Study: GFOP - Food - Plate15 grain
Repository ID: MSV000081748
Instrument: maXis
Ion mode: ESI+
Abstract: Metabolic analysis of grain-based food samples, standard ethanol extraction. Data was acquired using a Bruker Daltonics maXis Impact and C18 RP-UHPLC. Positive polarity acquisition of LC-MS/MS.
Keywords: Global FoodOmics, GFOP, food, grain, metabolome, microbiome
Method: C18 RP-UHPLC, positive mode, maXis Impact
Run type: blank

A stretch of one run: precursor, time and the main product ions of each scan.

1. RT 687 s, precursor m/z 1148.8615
intense (above 50% of base peak): m/z 307.263
moderate (10-50%): m/z 263.237,833.471,308.265,245.226,1139.729,570.367,570.870,834.474,1140.734,281.249
faint (below 10%): m/z 188.104,133.087,264.239

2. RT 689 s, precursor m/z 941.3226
intense (above 50% of base peak): m/z 307.264
moderate (10-50%): m/z 941.328,308.269,263.238,309.275,245.224
faint (below 10%): m/z 133.085,816.496,838.510,839.008,817.492,177.117,939.656,109.101

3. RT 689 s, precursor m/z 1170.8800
intense (above 50% of base peak): m/z 307.263
moderate (10-50%): m/z 263.238,877.497,281.246,592.385,245.223,308.268
faint (below 10%): m/z 133.087,878.503,592.877,144.074,282.252,309.272,264.241

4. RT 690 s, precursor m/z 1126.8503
intense (above 50% of base peak): m/z 307.264
moderate (10-50%): m/z 789.442,263.237,308.266,245.224,548.356,1095.706,790.454
faint (below 10%): m/z 281.246,264.243,548.861,133.086,309.281,232.130

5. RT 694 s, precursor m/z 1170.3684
intense (above 50% of base peak): m/z 307.264
moderate (10-50%): m/z 263.237,877.497,245.226,308.264,592.381,281.249,878.505,264.243,561.492
faint (below 10%): m/z 592.879,232.128,188.104,789.458

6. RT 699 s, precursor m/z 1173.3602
intense (above 50% of base peak): m/z 1173.359,307.264
moderate (10-50%): m/z 263.237,877.495,308.266
faint (below 10%): m/z 245.228,592.382,281.249,878.501,149.132,309.271,264.240,133.086,246.229

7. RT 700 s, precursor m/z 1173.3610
intense (above 50% of base peak): m/z 1173.359
moderate (10-50%): m/z 307.262,263.237,308.265
faint (below 10%): m/z 281.246,877.503,245.226,592.384,592.876,193.161,309.275,878.505,1171.819,188.105

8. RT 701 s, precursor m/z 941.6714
intense (above 50% of base peak): m/z 307.263,941.661
moderate (10-50%): m/z 263.236,309.277,308.268
faint (below 10%): m/z 133.086,817.490,816.504,939.898,838.503,245.227,939.643,940.163,321.238

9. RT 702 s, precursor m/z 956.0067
intense (above 50% of base peak): m/z 307.263,956.008
moderate (10-50%): m/z 308.264,953.226,263.237,952.722,309.274,839.010,953.724
faint (below 10%): m/z 839.522,133.084,838.508,264.233,245.232

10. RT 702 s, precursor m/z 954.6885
intense (above 50% of base peak): m/z 307.264
moderate (10-50%): m/z 308.265,952.726,263.237,309.274,133.086,838.508,839.514,951.401,839.003,245.226
faint (below 10%): m/z 861.021,860.518,950.659

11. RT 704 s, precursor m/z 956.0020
intense (above 50% of base peak): m/z 307.263,956.004
moderate (10-50%): m/z 263.235,953.221,308.261,953.733,245.227,952.736,838.508,309.272,839.010,860.531
faint (below 10%): m/z 133.088,839.522

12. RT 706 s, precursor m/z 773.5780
intense (above 50% of base peak): m/z 307.263,581.360,450.248
moderate (10-50%): m/z 721.482,308.266,450.746,721.986,263.236,321.233,581.857,722.483,409.293,453.314,601.485

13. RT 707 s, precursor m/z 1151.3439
intense (above 50% of base peak): m/z 1151.346
moderate (10-50%): m/z 307.263,263.236
faint (below 10%): m/z 833.474,570.367,308.267,245.226,281.247,1139.729,1140.731,834.480,570.871,264.240,601.482

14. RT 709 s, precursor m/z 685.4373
intense (above 50% of base peak): m/z 685.439
faint (below 10%): m/z 307.259

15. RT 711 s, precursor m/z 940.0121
intense (above 50% of base peak): m/z 307.263
moderate (10-50%): m/z 263.237,308.264,816.489,817.496,309.278,133.084,245.228
faint (below 10%): m/z 816.990,838.500,195.123,936.659,89.061,847.243

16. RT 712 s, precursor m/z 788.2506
intense (above 50% of base peak): m/z 307.263
moderate (10-50%): m/z 263.235,472.257,409.298,699.464,603.367,245.225,308.263,559.346,743.481,699.963,743.992,428.226,603.876

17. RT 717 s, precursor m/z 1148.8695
intense (above 50% of base peak): m/z 307.263
moderate (10-50%): m/z 263.236,833.471,308.269,570.370,1139.728,245.227,281.247,834.482,264.238,1140.723,570.870
faint (below 10%): m/z 877.506,309.275

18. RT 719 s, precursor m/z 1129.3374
intense (above 50% of base peak): m/z 1129.330
moderate (10-50%): m/z 307.262,263.237,789.445
faint (below 10%): m/z 245.226,548.356,308.266,281.246,1095.696,790.450,548.853,1096.702,166.091,833.480

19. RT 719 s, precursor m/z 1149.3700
intense (above 50% of base peak): m/z 307.262
moderate (10-50%): m/z 263.237,833.469,308.267,570.369,1139.727,245.227,281.247,834.475,570.868,1140.735
faint (below 10%): m/z 133.087,264.241,166.091

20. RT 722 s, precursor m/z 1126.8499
intense (above 50% of base peak): m/z 307.263
moderate (10-50%): m/z 789.447,263.237,245.228,308.268,548.354,1095.700,281.250
faint (below 10%): m/z 1096.706,790.453,548.855,264.242,175.148,601.481

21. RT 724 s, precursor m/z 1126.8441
intense (above 50% of base peak): m/z 307.265
moderate (10-50%): m/z 263.237,308.267,789.441,281.248,548.352,245.227,1095.698,133.086,833.478
faint (below 10%): m/z 111.114,790.450,548.854,601.481

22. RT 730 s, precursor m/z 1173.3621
intense (above 50% of base peak): m/z 1173.355
moderate (10-50%): m/z 307.264,308.265,263.233
faint (below 10%): m/z 877.499,245.226,1171.828,592.382,133.084,281.248,878.507,264.240,189.161,193.159

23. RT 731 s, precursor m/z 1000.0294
intense (above 50% of base peak): m/z 307.263,1000.031,997.259
moderate (10-50%): m/z 996.756,308.269,997.754,998.255,263.240,245.227
faint (below 10%): m/z 309.277,133.085,926.561,177.108,905.936

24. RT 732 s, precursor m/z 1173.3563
intense (above 50% of base peak): m/z 1173.358
moderate (10-50%): m/z 307.262,263.239,281.247
faint (below 10%): m/z 308.267,1171.814,877.507,592.382,245.226,264.240,133.083,592.896,97.103,276.152

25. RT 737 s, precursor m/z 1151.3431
intense (above 50% of base peak): m/z 1151.344
moderate (10-50%): m/z 307.263
faint (below 10%): m/z 263.236,833.471,308.269,1139.723,570.364,570.870,245.226,834.469,281.250,601.479,1140.730,264.241

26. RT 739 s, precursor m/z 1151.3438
intense (above 50% of base peak): m/z 1151.345
moderate (10-50%): m/z 307.263
faint (below 10%): m/z 263.236,833.476,308.265,281.248,834.476,245.226,1139.725,570.870,1140.734,570.371,133.086,601.482

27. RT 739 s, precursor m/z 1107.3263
intense (above 50% of base peak): m/z 1107.316,307.263
moderate (10-50%): m/z 308.262,263.236,245.230,745.422,309.275,264.242
faint (below 10%): m/z 1103.780,526.354,144.086,746.418,133.089

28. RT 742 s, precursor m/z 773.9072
intense (above 50% of base peak): m/z 307.262,581.360,537.328,721.483,263.236
moderate (10-50%): m/z 581.858,450.239,601.481,721.981,450.741,722.485,409.297,677.951,321.239

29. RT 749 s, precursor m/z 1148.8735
intense (above 50% of base peak): m/z 307.263
moderate (10-50%): m/z 263.238,833.473,308.265,570.365,245.228,281.247,1139.722,264.241,601.476
faint (below 10%): m/z 834.477,1140.743,721.476,570.869

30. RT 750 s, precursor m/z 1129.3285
intense (above 50% of base peak): m/z 1129.330
moderate (10-50%): m/z 307.262
faint (below 10%): m/z 263.237,308.266,789.441,1095.704,281.246,245.225,548.352,1127.786,790.451,601.487,1096.707,548.857

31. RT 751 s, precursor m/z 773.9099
intense (above 50% of base peak): m/z 307.261,581.357,450.240,581.858
moderate (10-50%): m/z 406.212,721.980,263.237,537.326,582.372,409.294,321.238,601.478,245.224,308.268

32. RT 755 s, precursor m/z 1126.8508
intense (above 50% of base peak): m/z 307.263
moderate (10-50%): m/z 263.237,789.445,308.268,245.225,548.859,548.353,1095.700,281.244,833.467,1096.702
faint (below 10%): m/z 790.448,133.086,254.142

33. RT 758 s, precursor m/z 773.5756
intense (above 50% of base peak): m/z 307.260,409.290,601.481,450.248,721.985,537.331
moderate (10-50%): m/z 721.485,406.216,581.363,581.865,675.484,263.238,677.954,245.226

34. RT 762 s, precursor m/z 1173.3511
intense (above 50% of base peak): m/z 1173.358,307.263
moderate (10-50%): m/z 263.238,308.266,1171.809,245.227
faint (below 10%): m/z 264.241,877.488,281.246,89.063

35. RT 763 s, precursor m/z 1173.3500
intense (above 50% of base peak): m/z 1173.356,307.263
moderate (10-50%): m/z 263.232,308.268,1171.810,245.227
faint (below 10%): m/z 592.387,177.119,239.142,141.125,221.139

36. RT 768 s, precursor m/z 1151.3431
intense (above 50% of base peak): m/z 1151.346
moderate (10-50%): m/z 307.263
faint (below 10%): m/z 833.468,263.236,308.266,281.248,1139.733,570.369,245.227,1140.723,570.870,601.475,834.470,232.125

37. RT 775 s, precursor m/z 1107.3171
intense (above 50% of base peak): m/z 1107.317
moderate (10-50%): m/z 307.263,263.237
faint (below 10%): m/z 308.267,745.418,245.224,1051.678,526.848,746.418,281.244,1103.095,1105.794,144.079,601.485

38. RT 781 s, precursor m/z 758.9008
intense (above 50% of base peak): m/z 307.264,699.469,559.844,559.344
moderate (10-50%): m/z 428.231,601.479,428.732,699.961,321.233,700.463,263.236,560.352,453.320,515.325

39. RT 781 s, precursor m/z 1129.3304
intense (above 50% of base peak): m/z 1129.333
moderate (10-50%): m/z 307.263,263.238,789.444
faint (below 10%): m/z 308.265,245.228,281.249,1095.699,548.356,790.445,548.854,1127.795,1096.704,833.474

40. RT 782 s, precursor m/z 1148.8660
intense (above 50% of base peak): m/z 307.264
moderate (10-50%): m/z 263.237,833.473,308.267,245.225,570.366,281.247,1139.731,834.474,570.872,1140.723
faint (below 10%): m/z 264.241,877.495,147.118

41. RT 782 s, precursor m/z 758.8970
intense (above 50% of base peak): m/z 307.263,699.465,559.849,559.346,428.232
moderate (10-50%): m/z 601.487,321.244,699.975,245.227,308.269,700.474,428.729,161.135,263.239

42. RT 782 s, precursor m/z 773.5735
intense (above 50% of base peak): m/z 307.265,409.295,581.859,721.478
moderate (10-50%): m/z 581.357,721.977,450.752,677.455,263.239,308.267,321.241,245.227,601.473,450.245

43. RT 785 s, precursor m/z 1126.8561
intense (above 50% of base peak): m/z 307.263
moderate (10-50%): m/z 263.237,789.445,548.351,308.267,245.226,1095.701,281.247,790.451,548.854,1096.708
faint (below 10%): m/z 549.357,264.243,144.076

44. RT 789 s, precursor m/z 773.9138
intense (above 50% of base peak): m/z 184.073
faint (below 10%): m/z 185.075,307.262,537.333,263.235,308.267,450.242,581.361,245.231,721.981,409.287,450.744,321.243,677.459

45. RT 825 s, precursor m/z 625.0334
intense (above 50% of base peak): m/z 622.029
moderate (10-50%): m/z 623.032,540.006
faint (below 10%): m/z 477.990,558.017,475.993,455.987,393.970,541.008,415.973,413.978

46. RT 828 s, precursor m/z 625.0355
intense (above 50% of base peak): m/z 622.029
moderate (10-50%): m/z 623.032,540.006
faint (below 10%): m/z 477.990,558.017,475.994,455.987,393.971,541.010,415.972,413.978,331.954

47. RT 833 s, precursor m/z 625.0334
intense (above 50% of base peak): m/z 622.029
moderate (10-50%): m/z 623.032,540.006
faint (below 10%): m/z 477.989,558.018,475.995,393.971,455.987,415.973,541.010,413.977

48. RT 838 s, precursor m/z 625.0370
intense (above 50% of base peak): m/z 622.029
moderate (10-50%): m/z 623.032,540.006
faint (below 10%): m/z 477.989,558.017,475.994,393.971,455.986,415.972,413.977,541.009

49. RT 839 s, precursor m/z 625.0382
intense (above 50% of base peak): m/z 622.029
moderate (10-50%): m/z 623.032,540.006
faint (below 10%): m/z 477.990,558.016,455.987,393.971,475.995,415.972,541.008,413.976

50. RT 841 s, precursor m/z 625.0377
intense (above 50% of base peak): m/z 622.029
moderate (10-50%): m/z 623.032,540.006
faint (below 10%): m/z 477.989,558.016,475.993,455.987,393.970,541.008,415.973,413.977,331.953
